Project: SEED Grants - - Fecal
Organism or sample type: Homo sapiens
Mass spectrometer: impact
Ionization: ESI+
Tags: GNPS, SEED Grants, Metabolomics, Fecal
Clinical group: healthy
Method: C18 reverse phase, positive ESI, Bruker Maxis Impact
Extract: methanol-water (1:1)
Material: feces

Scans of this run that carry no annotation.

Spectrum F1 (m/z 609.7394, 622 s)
104.992	1;
133.021	1;
142.936	1;
194.078	1;
264.266	5;
282.277	1;
292.298	1;
315.161	1;
317.169	1;
409.263	1;
447.289	1;
471.338	17;
472.341	3;
505.326	1;
590.054	4;
590.391	3;
590.732	1;
606.395	2;
606.446	6;
607.373	1;
607.477	5;
608.058	1;
609.740	100

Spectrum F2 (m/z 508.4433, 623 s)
142.937	8;
201.087	8;
264.262	2;
488.417	38;
489.420	11;
490.434	75;
491.384	2;
491.438	34;
492.442	7;
505.331	2;
505.411	3;
506.429	28;
506.553	3;
508.444	100

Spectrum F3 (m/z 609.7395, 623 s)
104.992	1;
264.263	3;
282.277	1;
315.149	1;
317.169	1;
325.205	1;
389.243	1;
447.281	1;
471.335	7;
472.340	2;
563.371	1;
590.391	1;
590.729	1;
606.446	4;
606.528	1;
607.370	1;
607.444	4;
608.070	1;
609.739	100

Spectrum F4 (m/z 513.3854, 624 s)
142.938	15;
201.086	61;
202.089	10;
217.117	5;
227.100	3;
242.249	2;
252.269	2;
259.160	3;
264.265	3;
270.270	3;
386.376	4;
387.377	2;
492.439	7;
493.444	3;
494.490	8;
495.485	3;
510.455	12;
510.582	4;
511.399	4;
511.454	7;
513.383	100

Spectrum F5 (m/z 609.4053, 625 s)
301.138	1;
447.286	1;
471.337	3;
472.338	1;
606.454	2;
607.481	1;
609.405	100

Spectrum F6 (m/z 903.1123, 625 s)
447.287	1;
505.327	1;
563.366	1;
621.411	1;
679.440	1;
737.499	1;
795.534	1;
900.601	1;
901.607	10;
903.112	100

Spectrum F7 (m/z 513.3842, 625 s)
124.075	3;
142.938	12;
201.086	80;
202.089	12;
217.119	6;
227.104	2;
227.150	3;
243.941	2;
252.261	2;
284.293	2;
386.371	3;
471.339	4;
492.433	8;
494.460	2;
510.450	17;
510.585	3;
511.435	5;
513.385	100

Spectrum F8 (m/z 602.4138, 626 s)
117.089	8;
313.197	4;
315.152	100;
316.156	23;
317.166	24;
317.203	5;
318.172	4;
319.182	26;
320.183	6;
342.216	4;
343.214	4;
351.222	7;
371.233	6;
380.242	12;
387.227	4;
389.246	11;
409.263	13;
409.763	4;
438.280	11;
438.784	5;
443.345	4;
445.356	4;
447.287	11;
467.304	9;
467.806	4;
471.335	4;
487.318	4;
496.327	8;
496.823	4;
505.329	8;
525.340	3;
563.365	4;
599.418	62;
599.722	10;
600.059	5;
600.424	30

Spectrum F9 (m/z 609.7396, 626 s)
389.244	1;
447.286	1;
471.336	1;
505.327	1;
606.471	1;
607.460	1;
609.739	100

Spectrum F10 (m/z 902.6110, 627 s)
186.121	1;
447.286	1;
505.327	1;
563.370	1;
621.407	1;
679.452	1;
737.489	1;
902.610	100

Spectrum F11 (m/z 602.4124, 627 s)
117.089	10;
157.104	5;
175.131	8;
313.193	6;
315.152	100;
316.154	26;
317.165	21;
319.183	44;
320.188	7;
331.206	7;
342.214	7;
343.215	5;
351.223	9;
371.237	6;
380.241	13;
380.742	8;
389.249	15;
409.262	18;
409.762	7;
438.281	17;
438.782	9;
445.269	5;
445.358	6;
447.285	18;
448.289	7;
467.303	11;
467.807	7;
496.322	10;
496.826	7;
505.329	11;
525.339	6;
525.841	6;
599.415	59;
599.722	13;
600.055	9;
600.421	31

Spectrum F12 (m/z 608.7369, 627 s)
175.131	3;
389.248	5;
409.262	4;
438.282	4;
447.286	6;
467.304	3;
471.336	4;
496.329	3;
505.326	7;
563.365	5;
605.446	11;
606.460	9;
608.732	100

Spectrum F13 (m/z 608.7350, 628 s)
117.091	4;
313.192	3;
351.219	3;
380.243	3;
389.245	8;
409.259	4;
438.281	5;
447.288	10;
467.297	3;
496.322	3;
505.327	8;
563.367	6;
590.452	3;
605.458	12;
606.451	8;
608.733	100

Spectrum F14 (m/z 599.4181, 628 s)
81.031	3;
117.090	7;
175.129	6;
186.122	3;
313.194	7;
315.153	100;
316.156	20;
317.169	12;
319.183	15;
319.215	4;
321.236	9;
322.194	3;
331.205	6;
343.219	6;
351.222	6;
371.238	6;
380.242	15;
380.746	4;
389.248	12;
409.263	12;
409.764	6;
429.281	3;
438.281	11;
438.785	5;
445.357	5;
447.288	14;
467.301	11;
467.808	5;
496.323	7;
496.827	3;
505.324	5;
525.339	4;
545.364	3;
563.366	4;
597.437	7;
599.420	74

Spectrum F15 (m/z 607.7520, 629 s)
117.090	12;
175.131	12;
319.183	28;
320.187	21;
321.234	26;
322.240	26;
323.248	12;
380.241	13;
389.247	27;
409.262	13;
438.281	17;
447.287	34;
505.326	24;
563.371	23;
604.489	100;
605.463	69;
605.493	73

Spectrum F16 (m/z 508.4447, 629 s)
142.937	5;
264.266	5;
386.376	4;
488.323	2;
488.419	30;
489.421	12;
490.433	63;
491.437	28;
492.439	3;
494.484	3;
505.312	2;
506.337	2;
506.428	24;
508.444	100

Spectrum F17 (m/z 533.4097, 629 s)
149.131	2;
151.110	1;
217.118	2;
249.143	100;
250.146	19;
262.248	3;
264.269	2;
514.424	2;
516.450	4;
530.419	3;
530.469	1;
531.309	3;
531.380	46;
533.408	38

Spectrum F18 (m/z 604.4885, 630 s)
117.090	11;
157.103	4;
175.131	6;
233.172	5;
313.196	8;
317.167	7;
319.184	21;
320.186	5;
321.236	100;
322.238	21;
323.251	38;
324.255	5;
331.206	6;
342.214	4;
351.223	8;
371.236	5;
380.241	13;
389.248	16;
409.261	18;
409.765	8;
429.277	5;
438.283	17;
438.784	9;
447.286	18;
448.289	5;
467.303	16;
467.802	6;
496.324	7;
496.826	6;
505.328	10;
525.346	6;
563.367	6;
601.434	9;
601.468	14;
602.465	6;
604.490	61

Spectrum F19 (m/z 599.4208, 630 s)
117.090	10;
175.132	13;
233.175	6;
313.194	15;
315.153	60;
316.155	16;
317.168	11;
319.183	22;
319.220	9;
321.237	100;
322.205	8;
322.241	8;
331.207	10;
342.218	9;
343.217	10;
344.224	6;
351.222	15;
351.725	6;
371.238	8;
380.241	20;
389.245	23;
409.263	20;
409.763	9;
438.281	32;
438.785	9;
447.288	20;
467.303	18;
467.804	7;
496.323	15;
505.333	15;
525.346	8;
525.843	9;
554.373	7;
563.372	9;
597.441	6;
599.418	49

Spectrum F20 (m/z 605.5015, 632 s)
117.088	1;
194.078	2;
319.183	10;
320.186	1;
321.236	38;
322.239	7;
323.192	1;
323.250	33;
324.254	6;
325.256	1;
342.721	1;
351.220	1;
371.238	1;
380.240	2;
380.742	1;
389.245	1;
390.253	1;
409.259	2;
410.261	1;
414.403	1;
438.282	1;
447.289	2;
467.306	1;
487.317	1;
525.335	1;
525.844	1;
590.443	1;
602.473	4;
603.487	69;
605.502	100

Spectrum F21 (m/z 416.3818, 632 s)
83.085	5;
95.083	11;
107.085	11;
109.100	7;
133.102	7;
147.115	9;
149.130	10;
161.129	15;
201.159	6;
203.176	5;
215.178	9;
383.363	17;
390.369	9;
416.384	100

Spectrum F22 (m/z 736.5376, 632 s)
226.947	1;
454.287	4;
476.265	1;
625.408	1;
661.503	1;
662.526	1;
718.522	1;
732.506	1;
733.133	1;
733.511	7;
734.505	3;
734.581	1;
736.537	100

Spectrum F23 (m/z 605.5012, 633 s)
117.090	2;
175.131	1;
194.078	2;
233.167	1;
313.195	1;
319.182	11;
320.184	1;
321.236	35;
322.239	6;
323.251	30;
324.255	8;
325.253	1;
331.205	2;
351.222	1;
371.239	1;
380.243	3;
380.746	2;
389.243	3;
409.262	3;
409.763	2;
414.403	2;
438.278	4;
438.783	2;
447.288	3;
467.304	2;
467.804	1;
496.321	1;
496.824	1;
505.325	2;
525.346	1;
563.372	2;
590.445	1;
602.435	2;
602.479	2;
603.486	58;
605.501	100

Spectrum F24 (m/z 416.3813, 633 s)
95.084	10;
109.099	9;
121.099	15;
124.072	7;
133.102	10;
135.116	12;
138.088	5;
147.115	17;
149.132	9;
161.129	8;
163.145	5;
175.143	6;
201.162	9;
203.176	7;
215.176	6;
264.265	7;
383.358	21;
390.368	11;
414.313	7;
416.382	100

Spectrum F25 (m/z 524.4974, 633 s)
95.086	2;
140.106	3;
215.101	6;
238.247	3;
242.244	3;
243.129	8;
250.249	27;
251.254	4;
252.267	14;
253.265	3;
264.264	100;
265.269	28;
266.272	2;
268.261	3;
282.275	17;
283.284	3;
504.444	2;
506.488	5;
507.462	3;
521.451	5;
521.578	3;
522.453	4;
522.560	2

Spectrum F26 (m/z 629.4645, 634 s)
209.113	1;
315.151	5;
316.155	2;
317.167	100;
318.170	19;
319.180	3;
327.226	3;
328.227	1;
343.180	2;
343.218	2;
345.204	4;
345.234	18;
346.240	2;
560.496	4;
625.484	1;
626.388	1;
626.493	18;
627.481	21;
629.464	43

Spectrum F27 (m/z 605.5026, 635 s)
97.065	1;
194.079	2;
291.154	1;
305.165	2;
305.245	1;
319.183	12;
320.186	2;
320.222	1;
321.193	2;
321.236	4;
322.200	1;
323.251	34;
324.252	8;
331.198	1;
371.228	1;
389.243	1;
409.767	1;
414.402	1;
438.282	1;
438.783	1;
447.281	1;
467.304	2;
505.327	1;
602.436	4;
602.477	7;
603.448	14;
605.501	100

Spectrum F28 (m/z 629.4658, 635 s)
315.150	3;
317.167	100;
318.171	19;
319.181	2;
327.224	2;
344.250	2;
345.199	2;
345.230	7;
560.486	1;
561.482	1;
625.488	2;
626.408	2;
626.495	18;
627.483	19;
629.462	35

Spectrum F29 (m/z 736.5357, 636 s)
158.964	1;
436.276	1;
454.288	3;
455.290	1;
661.506	2;
673.465	1;
718.511	1;
732.499	1;
733.512	4;
733.709	1;
734.441	1;
734.512	2;
736.538	100

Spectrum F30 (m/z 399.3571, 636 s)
97.064	21;
109.063	100;
129.987	30;
396.453	44;
397.288	30;
397.452	46;
399.356	62
